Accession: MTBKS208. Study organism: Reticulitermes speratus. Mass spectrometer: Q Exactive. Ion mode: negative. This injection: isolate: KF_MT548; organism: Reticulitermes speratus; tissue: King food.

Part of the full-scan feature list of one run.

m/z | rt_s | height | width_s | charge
571.8895 | 2855 | 3.2e4 | 8 | -
586.7459 | 2855 | 3.1e4 | 8 | -
582.7513 | 2855 | 3.1e4 | 10 | -
660.7137 | 2855 | 3.0e4 | 15 | -
656.7194 | 2855 | 3.0e4 | 12 | -
463.7710 | 2855 | 3.0e4 | 10 | -
617.7397 | 2855 | 2.8e4 | 8 | -
551.7510 | 2855 | 2.8e4 | 13 | -
637.7092 | 2855 | 2.7e4 | 12 | -
479.7453 | 2855 | 2.7e4 | 12 | -
529.8055 | 2855 | 2.6e4 | 13 | -
348.8616 | 2855 | 2.6e4 | 8 | -
514.8401 | 2855 | 2.5e4 | 13 | -
420.8427 | 2855 | 2.5e4 | 10 | -
543.7848 | 2855 | 2.5e4 | 10 | -
525.8114 | 2855 | 2.5e4 | 8 | -
366.9071 | 2855 | 2.4e4 | 10 | -
504.7821 | 2855 | 2.4e4 | 10 | -
432.8230 | 2855 | 2.1e4 | 10 | -
483.8360 | 2855 | 2.1e4 | 10 | -
566.7770 | 2855 | 2.0e4 | 16 | -
359.9758 | 2855 | 2.0e4 | 19 | -
637.8056 | 2855 | 1.9e4 | 8 | -
679.7188 | 2855 | 1.8e4 | 8 | -
691.7408 | 2855 | 1.8e4 | 8 | -
654.7331 | 2855 | 1.8e4 | 12 | -
436.8175 | 2855 | 1.8e4 | 8 | -
350.8601 | 2855 | 1.7e4 | 12 | -
663.7467 | 2855 | 1.7e4 | 8 | -
650.7394 | 2855 | 1.6e4 | 8 | -
707.7153 | 2855 | 1.6e4 | 8 | -
441.7889 | 2855 | 1.6e4 | 13 | -
619.7596 | 2855 | 1.5e4 | 8 | -
504.7639 | 2855 | 1.5e4 | 6 | -
344.8794 | 2855 | 1.5e4 | 25 | -
390.8723 | 2855 | 1.5e4 | 16 | 1
494.7962 | 2855 | 1.5e4 | 8 | -
625.7530 | 2855 | 1.5e4 | 10 | -
636.7639 | 2855 | 1.3e4 | 15 | -
564.7813 | 2855 | 1.3e4 | 6 | -
463.7939 | 2855 | 1.3e4 | 13 | -
547.7329 | 2855 | 1.3e4 | 12 | -
580.7547 | 2855 | 1.3e4 | 13 | 1
621.7575 | 2855 | 1.3e4 | 6 | -
416.8483 | 2855 | 1.3e4 | 23 | -
395.7828 | 2855 | 1.2e4 | 10 | -
670.7084 | 2855 | 1.2e4 | 13 | -
495.7945 | 2855 | 1.1e4 | 8 | -
512.8396 | 2855 | 1.1e4 | 13 | -
705.6961 | 2855 | 1.1e4 | 18 | -
588.8596 | 2855 | 1.1e4 | 10 | -
413.7937 | 2855 | 1.1e4 | 8 | -
668.7119 | 2855 | 1.0e4 | 21 | -
441.8184 | 2855 | 1.0e4 | 15 | -
579.7832 | 2855 | 9.7e3 | 12 | -
567.8949 | 2855 | 8.5e3 | 17 | -
453.8336 | 2855 | 8.4e3 | 15 | -
666.7135 | 2855 | 8.2e3 | 15 | -
430.8724 | 2872 | 8.1e3 | 20 | -
469.7838 | 2889 | 7.8e4 | 7 | -
352.8556 | 2889 | 6.5e4 | 6 | -
511.7953 | 2889 | 4.0e4 | 7 | -
502.7826 | 2889 | 3.3e4 | 4 | 1
553.7461 | 2889 | 2.6e4 | 7 | -
467.7884 | 2889 | 2.1e4 | 12 | -
348.8611 | 2889 | 2.0e4 | 7 | -
555.8421 | 2889 | 1.9e4 | 4 | -
366.9072 | 2889 | 1.8e4 | 6 | -
656.7197 | 2889 | 1.6e4 | 8 | -
420.8425 | 2889 | 1.6e4 | 13 | -
537.7720 | 2889 | 1.6e4 | 4 | -
660.7140 | 2889 | 1.6e4 | 12 | -
465.7894 | 2889 | 1.5e4 | 7 | -
436.8174 | 2889 | 1.3e4 | 12 | -
432.8230 | 2889 | 1.2e4 | 6 | -
497.7908 | 2891 | 1.7e4 | 12 | -
483.8360 | 2891 | 1.2e4 | 15 | -
571.8894 | 2891 | 1.1e4 | 12 | -
496.7928 | 2891 | 9.9e3 | 12 | -
539.7906 | 2896 | 4.9e4 | 7 | -
498.7888 | 2896 | 3.3e4 | 7 | -
553.8431 | 2896 | 2.9e4 | 7 | -
584.7502 | 2896 | 2.0e4 | 14 | -
621.7339 | 2896 | 1.7e4 | 13 | -
463.7708 | 2896 | 1.5e4 | 14 | -
568.7758 | 2896 | 1.2e4 | 12 | -
586.7456 | 2896 | 9.3e3 | 12 | -
255.1248 | 2896 | 8.4e3 | 78 | -
553.7459 | 2915 | 5.6e4 | 7 | -
537.7722 | 2915 | 2.6e4 | 17 | -
595.7576 | 2915 | 2.0e4 | 13 | -
543.7853 | 2915 | 1.9e4 | 9 | -
637.7086 | 2915 | 1.7e4 | 10 | -
551.7505 | 2915 | 1.3e4 | 12 | -
570.7713 | 2915 | 1.3e4 | 17 | -
617.7400 | 2915 | 1.1e4 | 19 | -
513.7963 | 2915 | 1.1e4 | 19 | -
484.8366 | 2915 | 9.1e3 | 22 | -
679.7194 | 2915 | 8.0e3 | 16 | -
498.7885 | 2924 | 8.1e4 | 10 | -
553.8428 | 2924 | 7.1e4 | 10 | 1
496.7929 | 2924 | 4.7e4 | 8 | -
465.7897 | 2924 | 3.1e4 | 9 | -
584.7500 | 2924 | 3.1e4 | 17 | -
507.8009 | 2924 | 2.6e4 | 10 | -
568.7757 | 2924 | 2.3e4 | 10 | -
621.7344 | 2924 | 2.0e4 | 13 | -
549.7519 | 2924 | 1.6e4 | 22 | -
571.8890 | 2924 | 1.3e4 | 7 | -
652.7370 | 2924 | 1.1e4 | 9 | -
525.8108 | 2924 | 9.0e3 | 31 | -
497.7908 | 2925 | 3.7e4 | 10 | -
467.7885 | 2925 | 2.8e4 | 17 | -
623.7531 | 2925 | 2.2e4 | 10 | -
656.7187 | 2925 | 2.0e4 | 10 | -
533.7781 | 2925 | 1.9e4 | 9 | -
551.8474 | 2925 | 1.4e4 | 9 | -
566.7768 | 2925 | 1.2e4 | 10 | -
514.8401 | 2925 | 1.1e4 | 17 | -
480.9933 | 2927 | 1.5e4 | 961 | -
656.7191 | 2934 | 2.8e4 | 8 | -
463.7707 | 2934 | 2.7e4 | 9 | -
509.8012 | 2934 | 2.5e4 | 13 | -
553.7461 | 2935 | 7.8e4 | 6 | 1
496.7930 | 2935 | 5.2e4 | 8 | -
497.7909 | 2935 | 5.0e4 | 11 | -
465.7895 | 2935 | 4.4e4 | 6 | -
584.7500 | 2935 | 4.0e4 | 9 | -
537.7720 | 2935 | 3.8e4 | 6 | -
467.7887 | 2935 | 3.5e4 | 11 | -
366.9076 | 2935 | 3.3e4 | 6 | -
384.0569 | 2935 | 3.2e4 | 14 | -
348.8613 | 2935 | 3.1e4 | 8 | -
359.9759 | 2935 | 3.1e4 | 8 | -
507.8001 | 2935 | 3.1e4 | 13 | -
595.7573 | 2935 | 2.8e4 | 9 | -
479.7451 | 2935 | 2.7e4 | 13 | -
623.7533 | 2935 | 2.6e4 | 11 | -
568.7756 | 2935 | 2.6e4 | 11 | -
529.8062 | 2935 | 2.5e4 | 11 | -
660.7141 | 2935 | 2.5e4 | 9 | -
390.8728 | 2935 | 2.5e4 | 8 | -
515.7907 | 2935 | 2.4e4 | 11 | -
416.8488 | 2935 | 2.4e4 | 8 | -
621.7340 | 2935 | 2.4e4 | 11 | -
537.7955 | 2935 | 2.4e4 | 11 | -
419.9875 | 2935 | 2.4e4 | 9 | -
637.7084 | 2935 | 2.4e4 | 11 | -
533.7783 | 2935 | 2.3e4 | 13 | -
607.7790 | 2935 | 2.3e4 | 13 | -
549.7524 | 2935 | 2.2e4 | 13 | -
483.8362 | 2935 | 2.1e4 | 13 | -
436.8172 | 2935 | 2.0e4 | 9 | -
432.8228 | 2935 | 2.0e4 | 9 | -
535.7948 | 2935 | 2.0e4 | 16 | 1
543.7853 | 2935 | 2.0e4 | 11 | -
582.7507 | 2935 | 1.9e4 | 13 | -
420.8429 | 2935 | 1.9e4 | 9 | -
571.8895 | 2935 | 1.8e4 | 11 | -
586.7458 | 2935 | 1.7e4 | 13 | -
504.7820 | 2935 | 1.6e4 | 13 | -
313.9698 | 2935 | 1.6e4 | 8 | -
652.7370 | 2935 | 1.5e4 | 12 | -
654.7294 | 2935 | 1.5e4 | 11 | -
668.7122 | 2935 | 1.4e4 | 14 | -
413.7936 | 2935 | 1.4e4 | 14 | -
514.8397 | 2935 | 1.4e4 | 11 | -
236.9304 | 2935 | 1.3e4 | 31 | -
551.8467 | 2935 | 1.3e4 | 16 | -
453.9670 | 2935 | 1.3e4 | 14 | -
371.0073 | 2935 | 1.2e4 | 12 | -
395.7831 | 2935 | 1.2e4 | 23 | -
551.7513 | 2935 | 1.2e4 | 16 | -
350.8601 | 2935 | 1.2e4 | 14 | -
472.8549 | 2935 | 1.1e4 | 9 | -
518.2398 | 2935 | 1.0e4 | 22 | -
287.8712 | 2935 | 1.0e4 | 85 | -
504.0820 | 2935 | 9.9e3 | 8 | -
400.8730 | 2935 | 9.7e3 | 23 | -
437.8600 | 2935 | 9.4e3 | 9 | -
588.7674 | 2935 | 9.4e3 | 14 | -
227.8950 | 2935 | 9.2e3 | 11 | -
361.9728 | 2935 | 9.1e3 | 22 | -
275.8811 | 2935 | 9.0e3 | 27 | -
547.7333 | 2935 | 8.9e3 | 16 | -
332.8849 | 2935 | 8.7e3 | 26 | -
461.8104 | 2935 | 8.1e3 | 28 | -
377.8483 | 2935 | 8.1e3 | 19 | -
371.8332 | 2941 | 1.1e4 | 132 | -
328.9860 | 2943 | 9.1e3 | 61 | -
511.7951 | 2947 | 5.4e4 | 8 | 1
496.7928 | 2949 | 2.6e4 | 7 | -
595.7575 | 2949 | 1.1e4 | 8 | -
500.7878 | 2967 | 5.9e4 | 14 | 1
557.8372 | 2967 | 5.3e4 | 6 | -
469.7840 | 2967 | 3.5e4 | 6 | -
498.7884 | 2967 | 2.8e4 | 6 | -
511.7950 | 2967 | 2.4e4 | 9 | -
352.8558 | 2967 | 2.3e4 | 6 | -
553.7461 | 2967 | 1.9e4 | 6 | -
553.8432 | 2967 | 1.5e4 | 14 | -
496.7932 | 2967 | 8.9e3 | 10 | -
508.7901 | 2977 | 1.4e4 | 8 | -
500.7877 | 2981 | 8.2e4 | 5 | -
557.8373 | 2981 | 8.1e4 | 5 | -
469.7841 | 2981 | 6.6e4 | 5 | -
352.8556 | 2981 | 3.7e4 | 5 | -
511.7955 | 2981 | 3.3e4 | 5 | -
539.7912 | 2981 | 3.1e4 | 5 | -
498.7886 | 2981 | 2.5e4 | 5 | -
553.7460 | 2981 | 2.1e4 | 6 | -
348.8615 | 2981 | 1.7e4 | 7 | -
390.8726 | 2981 | 1.6e4 | 6 | -
366.9071 | 2981 | 1.2e4 | 6 | -
571.8898 | 2981 | 1.2e4 | 8 | -
509.8020 | 2981 | 1.0e4 | 9 | -
436.8181 | 2981 | 1.0e4 | 8 | -
467.7884 | 2983 | 1.1e4 | 17 | -
312.1739 | 2994 | 1.9e4 | 130 | -
395.1321 | 2995 | 1.7e4 | 10 | -
451.2946 | 2995 | 1.5e4 | 74 | -
500.7878 | 3006 | 6.9e4 | 6 | 1
557.8373 | 3006 | 6.5e4 | 6 | -
469.7840 | 3006 | 5.1e4 | 11 | 1
511.7953 | 3006 | 2.9e4 | 10 | -
352.8556 | 3006 | 2.8e4 | 6 | -
539.7909 | 3006 | 2.8e4 | 6 | -
498.7885 | 3006 | 2.4e4 | 10 | -
496.7933 | 3006 | 1.3e4 | 11 | -
584.7500 | 3006 | 9.7e3 | 8 | -
483.8362 | 3006 | 9.5e3 | 11 | -
479.7454 | 3006 | 8.7e3 | 13 | -
553.7461 | 3008 | 1.9e4 | 10 | -
555.8417 | 3008 | 1.1e4 | 10 | -
355.8592 | 3013 | 1.2e4 | 146 | -
382.8784 | 3013 | 8.1e3 | 39 | -
500.7879 | 3022 | 3.1e4 | 6 | -
469.7839 | 3022 | 2.5e4 | 6 | -
539.7907 | 3022 | 1.1e4 | 4 | -
500.7878 | 3033 | 6.0e4 | 10 | 1
557.8374 | 3033 | 4.5e4 | 12 | -
469.7840 | 3033 | 3.9e4 | 13 | -
539.7908 | 3033 | 2.8e4 | 6 | 1
511.7953 | 3033 | 2.2e4 | 15 | -
553.8429 | 3033 | 1.9e4 | 9 | -
498.7888 | 3033 | 1.8e4 | 13 | -
553.7460 | 3033 | 1.4e4 | 12 | -
497.7910 | 3033 | 1.2e4 | 14 | -
496.7930 | 3033 | 1.1e4 | 15 | -
537.7720 | 3033 | 9.9e3 | 15 | -
555.8416 | 3033 | 9.8e3 | 12 | -
465.7896 | 3033 | 8.9e3 | 10 | -
656.7196 | 3034 | 9.3e3 | 23 | -
352.8556 | 3037 | 3.2e4 | 6 | -
348.8612 | 3037 | 1.5e4 | 6 | -
348.8613 | 3060 | 1.3e4 | 17 | -
656.7196 | 3060 | 1.2e4 | 11 | -
553.7464 | 3062 | 1.5e4 | 8 | -
557.8373 | 3069 | 5.3e4 | 15 | 1
366.9074 | 3069 | 9.3e3 | 6 | -
469.7840 | 3077 | 5.1e4 | 7 | -
500.7878 | 3084 | 6.3e4 | 6 | 1
557.8372 | 3084 | 6.1e4 | 6 | 1
469.7839 | 3084 | 5.1e4 | 6 | -
498.7881 | 3084 | 3.5e4 | 6 | -
511.7952 | 3084 | 3.4e4 | 6 | -
352.8557 | 3084 | 2.9e4 | 6 | -
553.7459 | 3084 | 1.9e4 | 6 | -
539.7909 | 3084 | 1.6e4 | 7 | 1
553.8430 | 3084 | 1.5e4 | 6 | -
656.7190 | 3084 | 1.5e4 | 6 | -
497.7909 | 3084 | 1.5e4 | 6 | -
348.8613 | 3084 | 1.5e4 | 7 | -
555.8421 | 3084 | 1.4e4 | 6 | -
496.7925 | 3084 | 1.4e4 | 6 | -
465.7894 | 3084 | 1.2e4 | 14 | -
467.7886 | 3084 | 1.1e4 | 7 | -
584.7499 | 3084 | 1.0e4 | 6 | -
537.7721 | 3084 | 9.0e3 | 6 | -
479.7454 | 3084 | 8.9e3 | 11 | -
366.9074 | 3084 | 8.3e3 | 10 | -
507.8008 | 3086 | 1.0e4 | 7 | -
498.7882 | 3101 | 3.7e4 | 24 | 1
656.7188 | 3101 | 2.1e4 | 6 | 1
467.7886 | 3101 | 1.5e4 | 14 | -
502.7829 | 3102 | 3.3e4 | 12 | -
553.8428 | 3102 | 2.9e4 | 12 | -
497.7908 | 3102 | 1.8e4 | 14 | -
366.9075 | 3102 | 1.4e4 | 14 | -
507.8005 | 3102 | 9.6e3 | 24 | -
512.7969 | 3102 | 8.5e3 | 14 | 1
537.7953 | 3102 | 8.4e3 | 9 | -
352.8556 | 3107 | 3.9e4 | 14 | 1
584.7501 | 3107 | 1.3e4 | 12 | -
436.8175 | 3107 | 9.9e3 | 14 | -
500.7877 | 3127 | 8.2e4 | 23 | -
469.7840 | 3127 | 6.8e4 | 22 | 1
511.7952 | 3127 | 3.9e4 | 22 | -
553.8427 | 3127 | 3.4e4 | 22 | -
465.7896 | 3127 | 1.5e4 | 14 | -
656.7194 | 3127 | 1.3e4 | 14 | -
637.7085 | 3127 | 1.2e4 | 8 | -
483.8362 | 3127 | 1.1e4 | 14 | -
660.7143 | 3127 | 1.0e4 | 20 | -
479.7449 | 3127 | 9.7e3 | 14 | -
509.8003 | 3127 | 9.4e3 | 22 | -
463.7710 | 3127 | 8.9e3 | 20 | -
595.7579 | 3127 | 8.7e3 | 23 | -
539.7907 | 3129 | 4.2e4 | 22 | 1
553.7460 | 3129 | 2.9e4 | 22 | 1
555.8419 | 3129 | 2.0e4 | 20 | -
467.7887 | 3129 | 1.4e4 | 14 | -
571.8894 | 3129 | 1.1e4 | 20 | -
348.8613 | 3132 | 1.5e4 | 36 | -
543.7853 | 3132 | 9.0e3 | 23 | -
584.7501 | 3133 | 1.3e4 | 22 | -
496.7928 | 3135 | 1.9e4 | 22 | -
501.7893 | 3135 | 1.3e4 | 23 | -
515.7904 | 3135 | 9.9e3 | 28 | -
623.7531 | 3135 | 9.0e3 | 23 | -
410.8672 | 3135 | 8.6e3 | 50 | -
537.7723 | 3139 | 1.2e4 | 22 | -
554.8443 | 3141 | 1.0e4 | 25 | -
432.8230 | 3143 | 9.9e3 | 41 | -
535.7958 | 3143 | 8.4e3 | 26 | -
307.8574 | 3152 | 1.0e4 | 26 | -
511.7953 | 3182 | 5.4e4 | 13 | 1
352.8556 | 3182 | 5.1e4 | 28 | -
539.7908 | 3182 | 4.3e4 | 13 | 1
656.7190 | 3182 | 3.6e4 | 7 | 1
553.7458 | 3182 | 3.4e4 | 13 | -
497.7907 | 3182 | 2.5e4 | 11 | -
366.9076 | 3182 | 2.0e4 | 13 | -
571.8892 | 3182 | 1.9e4 | 11 | -
467.7884 | 3182 | 1.9e4 | 24 | -
348.8613 | 3182 | 1.9e4 | 25 | -
465.7894 | 3182 | 1.9e4 | 22 | -
584.7498 | 3182 | 1.7e4 | 11 | -
483.8363 | 3182 | 1.5e4 | 11 | -
537.7724 | 3182 | 1.5e4 | 11 | -
660.7143 | 3182 | 1.4e4 | 14 | -
507.8007 | 3182 | 1.4e4 | 13 | -
515.7901 | 3182 | 1.3e4 | 13 | 1
637.7087 | 3182 | 1.3e4 | 7 | -
509.8006 | 3182 | 1.2e4 | 11 | -
436.8179 | 3182 | 1.2e4 | 17 | -
432.8230 | 3182 | 1.1e4 | 25 | -
554.8443 | 3182 | 1.0e4 | 13 | -
623.7534 | 3182 | 1.0e4 | 18 | -
463.7709 | 3182 | 9.6e3 | 15 | -
551.7508 | 3182 | 8.9e3 | 10 | -
568.7763 | 3182 | 8.7e3 | 14 | -
549.7515 | 3182 | 8.5e3 | 7 | -
654.7248 | 3182 | 8.0e3 | 18 | -
553.8428 | 3186 | 3.9e4 | 13 | -
496.7928 | 3186 | 2.5e4 | 24 | -
537.7952 | 3186 | 8.0e3 | 11 | -
307.8573 | 3188 | 1.5e4 | 27 | -
342.8792 | 3195 | 1.3e4 | 143 | -
656.7192 | 3202 | 1.6e4 | 14 | -
571.8893 | 3202 | 1.2e4 | 9 | -
543.7857 | 3202 | 1.1e4 | 7 | -
500.7877 | 3216 | 7.8e4 | 36 | -
555.8419 | 3216 | 2.6e4 | 28 | -
507.8005 | 3216 | 1.4e4 | 24 | -
660.7133 | 3216 | 1.3e4 | 20 | -
637.7085 | 3216 | 1.0e4 | 20 | -
518.2403 | 3216 | 9.9e3 | 7 | -
358.8532 | 3219 | 1.4e4 | 66 | -
502.7827 | 3222 | 2.6e4 | 28 | -
497.7907 | 3222 | 1.7e4 | 28 | -
571.8894 | 3222 | 1.4e4 | 25 | -
470.7857 | 3222 | 1.2e4 | 25 | -
479.7453 | 3222 | 1.1e4 | 15 | -
537.7722 | 3222 | 1.1e4 | 34 | -
258.9171 | 3229 | 1.5e4 | 118 | -
656.7194 | 3229 | 1.3e4 | 9 | -
582.7498 | 3229 | 8.4e3 | 28 | -
274.8913 | 3248 | 1.2e4 | 89 | -
500.7877 | 3289 | 6.7e4 | 14 | -
511.7954 | 3289 | 3.5e4 | 8 | -
553.8427 | 3289 | 2.6e4 | 6 | -
502.7829 | 3289 | 2.3e4 | 14 | -
656.7197 | 3289 | 2.0e4 | 7 | 1
571.8893 | 3289 | 1.4e4 | 16 | -
498.7877 | 3316 | 7.3e4 | 43 | -
553.8428 | 3316 | 5.4e4 | 31 | -
555.8417 | 3316 | 4.3e4 | 33 | 1
496.7928 | 3316 | 3.7e4 | 31 | -
558.8396 | 3316 | 3.5e4 | 35 | 1
656.7195 | 3316 | 3.0e4 | 9 | -
571.8894 | 3316 | 2.4e4 | 33 | 1
537.7720 | 3316 | 2.4e4 | 18 | -
467.7886 | 3316 | 2.3e4 | 41 | -
637.7084 | 3316 | 2.1e4 | 28 | -
432.8230 | 3316 | 2.0e4 | 35 | -
584.7499 | 3316 | 2.0e4 | 35 | -
483.8364 | 3316 | 1.9e4 | 35 | -
307.8573 | 3316 | 1.8e4 | 44 | -
507.8005 | 3316 | 1.6e4 | 34 | -
